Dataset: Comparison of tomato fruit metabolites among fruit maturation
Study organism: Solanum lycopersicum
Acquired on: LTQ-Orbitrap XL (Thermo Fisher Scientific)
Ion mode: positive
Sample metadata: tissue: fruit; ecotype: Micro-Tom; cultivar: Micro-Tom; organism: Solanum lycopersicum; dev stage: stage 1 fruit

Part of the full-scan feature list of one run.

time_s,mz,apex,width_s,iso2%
608,478.228,7.1e4,12,-
608,373.186,6.6e4,13,-
608,556.239,6.0e4,16,-
608,277.184,5.6e4,13,-
608,388.160,4.5e4,13,-
608,191.070,4.2e4,14,-
610,163.039,4.1e5,7,-
610,406.164,9.1e4,46,-
611,193.086,6.9e4,14,-
611,313.139,6.2e4,15,-
613,502.239,3.5e5,14,-
613,230.102,2.9e5,14,-
613,166.086,2.7e5,14,-
613,244.118,2.4e5,27,-
613,212.092,1.9e5,15,-
613,366.177,1.3e5,12,-
613,204.087,1.0e5,14,-
613,132.102,9.9e4,16,-
613,104.071,8.0e4,10,-
613,161.044,5.5e4,15,-
613,238.071,5.1e4,13,-
613,248.113,4.9e4,14,-
613,296.113,4.6e4,13,-
615,163.060,1.9e5,14,-
615,237.087,1.0e5,14,-
615,390.176,6.2e4,13,-
615,483.244,6.1e4,11,-
615,153.127,5.8e4,13,-
615,146.081,4.7e4,12,-
615,198.649,4.6e4,40,-
615,223.118,4.1e4,14,-
616,510.182,5.8e4,12,-
618,442.092,4.7e4,14,-
618,448.181,4.1e4,15,-
618,433.145,3.8e4,15,-
618,327.215,3.8e4,12,-
619,454.019,1.3e5,14,-
619,443.100,1.0e5,17,-
619,455.027,8.3e4,30,-
619,439.055,5.0e4,11,-
619,226.547,4.8e4,11,-
619,246.041,4.8e4,24,-
621,797.195,9.6e4,21,-
621,767.234,6.3e4,21,-
621,796.387,4.6e4,14,-
621,427.136,4.1e4,21,-
621,432.223,3.9e4,21,-
622,209.120,1.3e5,11,-
622,406.216,1.3e5,10,-
622,411.162,1.2e5,20,-
622,371.170,1.1e5,14,-
622,406.196,1.1e5,16,-
622,209.114,1.0e5,11,-
622,394.243,1.0e5,12,-
622,796.187,8.1e4,21,-
622,356.113,7.8e4,18,-
622,209.122,7.2e4,15,-
622,163.035,5.6e4,19,-
622,209.112,5.2e4,17,-
622,355.047,4.1e4,20,-
622,355.155,4.0e4,6,-
622,413.139,3.8e4,19,-
624,391.115,8.0e4,13,-
624,568.163,6.0e4,17,-
624,787.240,5.4e4,15,-
624,327.222,5.1e4,9,-
624,807.247,3.9e4,15,-
625,131.086,3.3e5,15,-
625,434.238,2.6e5,18,-
625,191.107,2.0e5,19,-
625,355.086,2.0e5,18,-
625,355.116,1.9e5,15,-
625,745.210,8.4e4,14,-
625,163.034,5.0e4,15,-
625,576.149,4.1e4,15,-
625,559.123,4.0e4,21,-
626,355.113,4.1e5,16,-
626,355.094,3.5e5,18,-
626,389.181,2.4e5,21,-
626,355.060,9.1e4,7,-
626,753.196,8.0e4,15,-
626,355.146,8.0e4,13,-
626,355.141,6.8e4,19,-
626,355.056,6.3e4,11,-
626,930.746,4.8e4,11,-
626,593.188,4.7e4,11,-
626,724.208,4.2e4,13,-
628,355.124,1.2e5,15,-
628,355.137,8.5e4,17,-
628,355.065,7.8e4,19,-
628,737.160,4.2e4,12,-
629,166.086,2.1e5,9,-
629,198.097,1.2e5,11,-
629,104.071,9.0e4,9,-
629,145.028,7.3e4,16,-
629,549.254,7.3e4,12,-
629,181.050,6.7e4,23,-
629,532.250,5.6e4,13,-
629,458.166,3.8e4,15,-
630,559.109,3.9e5,13,-
